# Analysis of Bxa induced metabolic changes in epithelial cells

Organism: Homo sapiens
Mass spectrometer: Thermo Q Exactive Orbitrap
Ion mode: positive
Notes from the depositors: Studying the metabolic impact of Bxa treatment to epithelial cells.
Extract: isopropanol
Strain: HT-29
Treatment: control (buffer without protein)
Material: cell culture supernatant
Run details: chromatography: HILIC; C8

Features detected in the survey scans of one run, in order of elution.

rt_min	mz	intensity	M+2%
1.88	422.384	5.1e4	-
1.88	583.255	4.9e4	-
1.88	345.202	4.5e4	-
1.88	208.097	4.2e4	-
1.88	277.237	3.3e4	-
1.88	406.244	3.1e4	-
1.88	87.044	2.8e4	-
1.88	157.122	2.7e4	-
1.88	295.154	2.6e4	-
1.88	165.091	2.5e4	-
1.88	582.248	2.2e4	-
1.88	187.096	2.1e4	-
1.88	297.170	2.0e4	-
1.88	250.201	2.0e4	-
1.89	550.163	1.7e5	-
1.89	480.281	1.4e5	-
1.89	123.080	1.3e5	-
1.89	394.353	9.8e4	-
1.89	408.369	9.4e4	-
1.89	205.143	5.8e4	-
1.89	401.229	4.8e4	-
1.89	225.149	4.7e4	-
1.89	141.091	4.2e4	-
1.89	267.159	4.0e4	-
1.89	287.149	3.4e4	-
1.89	370.332	3.2e4	-
1.89	292.176	3.1e4	-
1.89	280.212	3.1e4	-
1.89	155.107	3.0e4	-
1.89	291.217	2.9e4	-
1.89	382.244	2.7e4	-
1.89	391.342	2.5e4	-
1.89	294.264	2.4e4	-
1.89	223.133	2.4e4	-
1.89	390.072	2.4e4	-
1.89	350.218	2.3e4	-
1.89	197.117	2.0e4	-
1.90	380.337	1.4e5	-
1.90	309.127	1.2e5	-
1.90	258.207	8.6e4	-
